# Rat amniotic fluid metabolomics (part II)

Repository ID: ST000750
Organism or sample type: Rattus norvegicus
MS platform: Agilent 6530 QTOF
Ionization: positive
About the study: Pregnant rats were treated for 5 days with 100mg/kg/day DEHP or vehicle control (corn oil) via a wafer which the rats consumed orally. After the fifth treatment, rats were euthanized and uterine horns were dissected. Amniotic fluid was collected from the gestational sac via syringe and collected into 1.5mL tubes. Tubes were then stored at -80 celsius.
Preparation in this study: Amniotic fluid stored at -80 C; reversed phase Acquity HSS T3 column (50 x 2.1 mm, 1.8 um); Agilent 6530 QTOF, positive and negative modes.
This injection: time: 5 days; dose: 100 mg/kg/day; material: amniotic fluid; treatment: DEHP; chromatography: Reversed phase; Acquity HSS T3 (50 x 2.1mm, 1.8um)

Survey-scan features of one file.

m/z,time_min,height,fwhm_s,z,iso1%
526.303,22.26,2.0e4,3,2,53
275.634,22.26,1.8e4,4,2,35
991.673,22.26,1.6e4,3,1,54
309.624,22.26,1.6e4,5,2,30
277.632,22.26,1.4e4,3,2,29
525.299,22.26,1.3e4,3,2,45
356.527,22.26,1.2e4,3,3,56
454.294,22.27,2.2e4,3,1,23
246.624,22.27,1.4e4,4,2,25
494.289,22.27,1.2e4,3,2,49
576.282,22.27,1.1e4,4,-,-
544.338,22.28,3.4e4,4,-,-
522.356,22.28,3.3e4,3,-,-
280.656,22.28,2.2e4,2,2,35
546.357,22.28,1.7e4,4,-,-
568.339,22.28,1.6e4,4,1,39
351.252,22.30,1.6e4,5,1,22
341.267,22.31,1.7e4,3,1,24
483.379,22.32,1.6e4,4,1,38
376.319,22.33,2.7e4,3,1,24
385.291,22.33,1.9e4,4,1,28
429.319,22.34,2.1e4,3,-,-
283.632,22.34,9.9e3,5,-,-
528.312,22.34,9.8e3,3,1,42
374.303,22.36,5.0e4,3,1,25
473.346,22.36,1.6e4,3,1,30
292.655,22.37,2.3e4,3,2,35
517.372,22.37,1.2e4,4,-,-
522.357,22.38,2.5e5,3,1,28
280.656,22.38,2.0e5,3,2,29
568.338,22.38,2.8e4,3,1,34
541.329,22.38,2.5e4,3,2,63
289.642,22.38,2.2e4,4,2,32
606.309,22.38,1.5e4,4,1,34
104.107,22.38,1.4e4,4,-,-
288.642,22.38,1.1e4,4,-,-
561.396,22.38,1.1e4,3,-,-
322.631,22.38,1.1e4,4,-,-
544.339,22.38,3.1e5,3,1,29
480.309,22.38,2.6e4,3,-,-
259.632,22.39,2.0e4,4,2,26
302.246,22.42,2.4e4,6,-,-
280.264,22.42,9.8e3,8,-,-
308.191,22.44,1.2e5,3,-,-
367.191,22.44,8.2e4,3,1,21
267.164,22.44,7.3e4,3,1,18
309.200,22.44,2.6e4,2,-,-
495.372,22.44,2.0e4,3,-,-
326.167,22.44,1.8e4,3,-,-
154.599,22.44,1.8e4,3,-,-
313.171,22.44,1.7e4,3,1,21
365.193,22.44,1.6e4,3,1,21
324.163,22.44,1.3e4,4,-,-
438.298,22.45,1.0e4,3,-,-
425.272,22.45,1.0e4,4,-,-
337.264,22.45,9.8e3,14,-,-
401.267,22.46,6.5e4,3,1,26
284.639,22.46,9.9e3,3,2,48
305.662,22.46,9.8e3,4,2,45
377.267,22.47,4.2e4,3,1,24
256.263,22.48,2.4e4,3,1,19
278.245,22.48,2.3e4,3,-,-
351.252,22.50,4.6e4,6,1,24
482.363,22.51,1.1e4,3,1,33
260.658,22.51,1.1e4,3,-,-
378.334,22.52,2.1e4,4,-,-
354.410,22.52,1.2e4,4,1,28
305.246,22.53,3.3e4,17,1,22
311.256,22.53,1.1e4,5,-,-
337.271,22.53,3.3e4,4,-,-
355.281,22.55,1.0e4,3,-,-
281.663,22.56,1.8e4,3,2,36
524.373,22.56,1.6e4,3,-,-
399.307,22.56,1.4e4,2,-,-
546.355,22.56,1.1e4,3,1,31
335.258,22.57,3.6e4,5,1,23
293.181,22.57,2.2e4,4,1,21
443.335,22.57,1.3e4,2,1,25
481.366,22.58,1.9e4,3,1,46
487.361,22.58,1.2e4,3,1,29
531.386,22.58,9.8e3,3,1,35
304.262,22.60,2.0e5,5,1,22
282.279,22.60,1.0e5,6,1,20
353.267,22.60,6.6e4,3,1,23
269.227,22.60,4.1e4,3,1,20
160.617,22.60,1.8e4,5,2,23
322.207,22.60,1.6e4,5,-,-
185.117,22.60,1.3e4,3,-,-
366.236,22.60,1.2e4,5,-,-
281.180,22.60,1.1e4,7,-,-
381.212,22.60,1.0e4,5,-,-
181.130,22.60,1.0e4,5,2,31
286.229,22.61,4.1e4,4,-,-
287.234,22.61,2.0e4,3,-,-
213.639,22.62,1.3e4,17,2,34
145.954,22.63,2.8e4,53,-,-
376.319,22.63,2.3e4,3,1,26
281.663,22.64,1.3e5,4,1,6
184.986,22.64,6.9e4,53,-,-
260.640,22.64,2.1e4,3,-,-
290.650,22.64,1.0e4,3,-,-
546.354,22.65,2.5e5,3,1,28
524.371,22.65,1.7e5,3,1,28
482.325,22.65,2.4e4,3,-,-
543.344,22.65,1.9e4,3,2,62
608.326,22.65,9.8e3,3,1,43
445.781,22.67,5.4e4,2,2,57
367.194,22.68,1.5e5,3,1,24
385.166,22.68,6.1e4,3,1,23
373.211,22.68,3.7e4,3,1,23
695.434,22.68,2.9e4,2,1,47
184.099,22.68,2.6e4,4,2,26
550.628,22.68,9.9e3,3,1,49
329.247,22.68,1.2e5,3,1,26
671.434,22.68,1.7e4,2,1,46
379.282,22.69,1.2e5,3,1,23
343.194,22.69,6.7e4,3,1,21
305.249,22.69,5.1e4,3,1,21
385.273,22.69,3.5e4,2,-,-
361.168,22.69,2.9e4,4,-,-
172.100,22.69,1.9e4,3,2,25
363.166,22.69,1.2e4,3,-,-
309.236,22.70,1.2e4,2,-,-
455.314,22.70,1.1e4,3,1,33
319.196,22.71,4.5e4,3,1,22
337.169,22.71,2.1e4,3,1,23
337.269,22.74,1.5e4,2,-,-
481.366,22.74,1.3e4,3,-,-
369.300,22.74,1.6e4,2,-,-
457.343,22.75,2.6e4,2,-,-
413.324,22.75,1.8e4,3,-,-
206.632,22.76,1.6e4,7,2,33
501.376,22.76,1.5e4,3,1,31
545.403,22.76,1.3e4,3,-,-
589.429,22.76,1.1e4,3,1,41
408.310,22.78,2.8e5,3,1,24
228.195,22.78,2.2e4,3,-,-
250.178,22.78,2.0e4,3,-,-
431.384,22.78,1.6e4,3,1,30
424.284,22.78,1.4e4,3,1,35
406.327,22.81,1.5e4,3,-,-
405.300,22.81,1.1e4,3,-,-
336.222,22.83,2.4e5,3,1,21
395.222,22.83,1.4e5,5,1,23
301.212,22.83,3.1e4,4,-,-
168.615,22.83,3.0e4,5,2,23
354.198,22.83,3.0e4,5,-,-
845.622,22.83,2.6e4,3,1,54
341.202,22.83,2.1e4,3,-,-
573.416,22.83,1.8e4,3,1,36
393.223,22.83,1.4e4,4,1,31
635.393,22.83,1.4e4,3,1,37
379.220,22.83,1.3e4,5,1,37
356.191,22.83,1.2e4,5,-,-
352.196,22.83,1.2e4,4,-,-
408.310,22.84,3.7e5,3,1,23
295.195,22.84,2.2e5,3,1,16
551.436,22.84,7.4e4,3,1,34
250.178,22.84,4.7e4,3,1,14
266.173,22.84,2.6e4,3,1,19
362.303,22.84,2.5e4,3,1,32
220.167,22.84,1.5e4,3,-,-
249.174,22.84,1.3e4,4,-,-
424.283,22.84,1.2e4,3,-,-
294.169,22.84,1.0e4,3,-,-
221.175,22.84,5.2e4,3,-,-
228.196,22.84,4.0e4,3,1,15
793.628,22.84,2.5e4,3,1,47
369.211,22.84,2.1e4,3,1,31
222.182,22.84,2.0e4,3,1,17
284.295,22.84,1.8e4,3,1,19
244.191,22.84,1.3e4,3,-,-
522.383,22.84,9.9e3,3,-,-
306.276,22.87,1.6e4,4,-,-
365.269,22.89,7.5e4,3,1,25
332.293,22.91,1.4e5,3,1,23
321.211,22.91,9.7e4,3,1,21
380.211,22.91,5.5e4,3,1,26
310.310,22.91,5.4e4,3,1,22
362.238,22.91,2.6e4,3,-,-
603.457,22.91,1.9e4,3,1,37
339.188,22.91,1.5e4,3,-,-
327.227,22.91,1.2e4,3,1,20
381.297,22.92,3.3e4,4,-,-
367.245,22.92,1.7e4,3,-,-
471.364,22.92,1.4e4,3,-,-
383.312,22.92,1.2e4,3,1,22
427.339,22.92,1.2e4,3,1,28
515.390,22.92,1.1e4,3,-,-
559.417,22.92,1.0e4,3,1,35
174.632,22.92,1.0e4,4,2,29
563.266,22.93,4.0e4,4,1,38
371.227,22.94,2.9e4,3,1,25
389.201,22.94,1.6e4,3,1,27
186.117,22.94,1.2e4,3,2,28
350.242,22.95,1.1e4,3,-,-
213.639,22.97,2.1e4,12,2,30
309.211,22.99,1.5e4,6,1,19
409.238,22.99,1.3e4,6,1,32
358.308,23.01,4.1e4,3,1,24
540.355,23.02,1.3e4,3,2,59
562.369,23.02,1.3e4,3,2,58
518.343,23.03,1.4e4,5,2,58
496.330,23.03,1.3e4,3,2,51
269.247,23.04,1.2e4,3,1,22
365.246,23.07,1.5e5,3,1,23
191.109,23.07,8.2e4,3,2,25
343.263,23.07,6.7e4,3,1,25
413.267,23.08,1.5e5,3,1,26
381.223,23.08,1.0e4,3,-,-
393.298,23.10,3.7e4,5,1,25
319.264,23.11,2.2e5,3,1,23
179.109,23.11,1.9e5,3,2,23
338.238,23.11,5.4e4,2,2,39
341.246,23.11,3.6e4,3,1,24
287.237,23.11,1.5e4,3,1,22
167.109,23.14,3.7e4,3,2,19
187.623,23.14,1.3e4,3,2,23
295.262,23.14,1.2e4,3,-,-
483.347,23.16,1.6e4,3,1,33
323.226,23.18,1.7e5,3,1,18
364.253,23.18,1.5e5,3,1,23
423.252,23.18,1.3e5,5,1,25
607.497,23.18,4.4e4,3,1,39
329.243,23.18,3.2e4,3,1,20
382.228,23.18,2.9e4,4,-,-
182.630,23.18,2.7e4,5,2,24
929.716,23.18,2.0e4,2,1,58
407.251,23.18,1.7e4,4,1,39
629.479,23.18,1.3e4,3,1,44
369.232,23.18,1.3e4,3,1,26
384.223,23.18,1.2e4,4,1,30
583.254,23.23,3.0e4,4,1,55
645.291,23.23,2.8e4,4,1,41
613.265,23.23,1.6e4,4,1,44
360.324,23.24,1.0e6,4,1,24
675.676,23.24,5.1e4,3,1,45
422.295,23.24,4.7e4,3,-,-
209.161,23.24,2.8e4,4,2,33
394.263,23.24,2.4e4,4,1,28
357.315,23.24,1.8e4,3,2,50
433.264,23.24,1.3e4,4,1,37
697.653,23.24,1.3e4,3,1,57
338.343,23.24,4.2e5,4,1,23
188.648,23.24,7.0e4,4,2,25
383.399,23.24,1.5e4,4,1,31
369.381,23.24,1.2e4,3,1,32
441.333,23.27,1.8e4,3,1,34
367.262,23.29,1.9e4,3,1,25
192.117,23.29,1.1e4,3,2,30
620.410,23.32,1.1e4,4,2,64
175.623,23.33,5.3e4,3,2,22
155.110,23.33,1.5e4,3,2,21
598.398,23.33,1.4e4,4,2,69
463.356,23.33,1.2e4,3,1,36
369.352,23.33,1.0e4,24,1,28
576.384,23.34,1.8e4,3,2,55
554.372,23.34,1.9e4,4,2,67
532.359,23.35,2.0e4,3,2,61
510.345,23.36,2.0e4,3,2,52
180.117,23.36,1.2e4,3,2,20
321.278,23.36,1.0e4,3,1,24
488.333,23.38,1.6e4,3,2,47
466.328,23.38,9.9e3,4,1,22
441.301,23.40,2.0e4,9,1,31
168.117,23.43,2.7e4,3,2,23
188.631,23.43,2.6e4,3,2,25
297.278,23.43,1.2e4,3,1,24
485.361,23.53,2.2e4,4,1,34
142.991,23.53,1.2e4,106,-,-
362.340,23.58,1.9e4,3,1,29
357.249,23.60,1.1e4,4,2,42
388.356,23.64,1.9e4,3,1,29
370.257,23.70,2.9e4,4,2,47
701.560,23.70,1.5e4,4,1,43
723.542,23.70,1.1e4,4,1,39
469.337,23.74,1.2e4,7,1,32
469.366,23.82,1.6e5,3,1,34
429.373,23.82,1.4e4,4,1,31
189.638,23.83,2.5e4,4,2,23
553.390,23.86,3.0e4,4,1,34
722.555,23.88,6.2e4,3,1,46
369.764,23.88,1.0e4,4,2,56
697.581,23.93,1.3e4,32,1,20
695.575,23.95,9.1e4,31,1,54
174.957,23.95,1.2e4,105,-,-
413.241,24.02,1.9e4,5,2,42
725.559,24.03,3.3e5,4,1,44
371.265,24.03,1.9e5,5,2,45
703.576,24.03,1.6e5,4,1,44
722.546,24.03,3.0e4,3,2,90
400.765,24.03,1.9e4,4,2,47
787.528,24.03,1.8e4,4,1,51
793.542,24.03,1.4e4,5,1,50
380.251,24.03,1.2e4,5,2,50
852.551,24.04,1.4e4,4,1,55
728.521,24.10,7.1e4,4,1,40
706.540,24.10,3.9e4,4,1,43
372.747,24.11,4.4e4,4,2,44
384.273,24.17,1.1e4,5,2,48
127.964,24.17,9.9e3,4,-,-
695.575,24.18,8.7e4,10,1,51
385.755,24.22,5.5e4,6,2,43
732.555,24.23,5.2e4,6,1,44
754.537,24.24,1.2e5,5,1,44
727.573,24.24,5.2e4,4,1,46
372.273,24.24,3.6e4,4,2,47
705.591,24.24,2.7e4,4,1,47
828.553,24.27,4.2e4,4,1,52
422.763,24.27,1.6e4,4,2,57
807.569,24.28,1.1e4,8,1,33
862.510,24.34,1.3e4,5,1,55
804.554,24.34,2.7e5,4,1,50
782.571,24.34,1.4e5,5,1,47
410.763,24.34,9.4e4,4,2,51
805.049,24.34,1.9e4,4,-,-
478.330,24.34,1.4e4,7,1,27
801.542,24.34,1.1e4,4,2,83
872.541,24.35,1.5e4,5,1,57
750.584,24.37,1.5e4,4,1,54
750.588,24.38,1.7e4,5,1,49
560.503,24.38,1.6e4,4,1,41
780.552,24.39,1.4e5,4,1,46
758.570,24.39,6.7e4,5,1,46
398.762,24.39,5.2e4,5,2,50
848.540,24.40,9.9e3,5,1,51
830.569,24.47,3.4e4,5,1,54
808.586,24.47,2.2e4,6,1,56
423.770,24.47,2.2e4,4,2,55
452.364,24.51,4.3e4,4,1,31
430.380,24.51,3.7e4,4,-,-
429.374,24.51,2.8e4,4,-,-
431.386,24.51,1.9e4,4,1,23
748.529,24.52,2.3e4,4,1,44
393.742,24.52,1.8e4,5,2,50
731.607,24.59,4.4e4,4,1,47
753.590,24.59,1.0e5,4,1,46
385.281,24.59,4.3e4,3,2,43
806.567,24.59,3.9e4,6,1,47
369.353,24.60,9.0e4,5,1,29
830.568,24.60,2.8e4,4,-,-
562.518,24.60,2.0e4,4,1,38
724.528,24.60,1.8e4,4,1,49
381.742,24.60,1.8e4,3,2,46
784.585,24.60,1.7e4,9,1,52
411.770,24.60,1.5e4,3,2,51
740.558,24.60,1.5e4,5,1,47
423.770,24.60,1.4e4,3,2,47
695.575,24.61,1.5e5,6,1,49
788.557,24.61,2.2e4,4,1,56
774.543,24.64,1.1e4,5,1,54
756.554,24.67,2.7e5,5,1,44
757.050,24.67,1.7e4,3,-,-
734.571,24.68,9.2e4,5,1,45
386.763,24.69,4.9e4,6,2,44
824.541,24.69,1.7e4,5,1,47
790.572,24.76,2.0e4,5,1,56
782.568,24.81,3.3e5,6,1,47
760.585,24.81,1.7e5,5,1,45
399.770,24.81,1.1e5,5,2,46
783.064,24.81,2.2e4,6,-,-
850.554,24.81,1.9e4,7,1,47
840.529,24.81,1.6e4,6,1,48
779.559,24.81,1.6e4,3,2,92
478.330,24.81,1.4e4,6,1,30
844.537,24.81,1.1e4,6,1,54
755.602,24.87,1.3e4,5,-,-
856.587,24.89,2.6e4,5,1,56
816.586,24.89,2.2e4,5,1,55
436.782,24.89,9.8e3,5,2,53
834.604,24.90,1.2e4,4,-,-
695.573,24.94,4.7e4,7,1,53
832.584,24.99,2.9e5,5,1,50
810.601,24.99,1.5e5,6,1,50
900.569,24.99,1.4e4,6,1,55
890.539,24.99,1.4e4,7,1,52
424.778,25.00,7.9e4,5,2,52
833.078,25.00,2.1e4,4,-,-
829.572,25.00,1.2e4,4,2,100
506.361,25.00,1.1e4,9,1,35
808.583,25.07,1.5e5,5,1,49
786.601,25.07,6.2e4,6,1,49
412.777,25.08,4.7e4,6,2,52
687.497,25.16,2.1e4,5,1,50
742.572,25.16,1.3e4,6,1,45
695.574,25.20,5.3e4,34,1,52
407.757,25.23,1.4e4,5,2,53
776.558,25.23,1.4e4,5,1,48
663.496,25.25,3.5e4,5,1,47
613.480,25.27,1.4e4,5,1,44
746.606,25.31,2.1e4,6,1,50
768.587,25.32,3.5e4,5,1,51
392.779,25.32,1.3e4,5,2,49
781.620,25.33,1.2e4,5,1,55
639.495,25.34,1.6e4,5,1,44
759.637,25.35,1.0e4,7,1,52
399.296,25.35,9.9e3,7,2,54
663.460,25.37,1.4e4,4,1,51
830.647,25.37,1.0e4,5,1,56
685.437,25.38,1.6e5,5,1,45
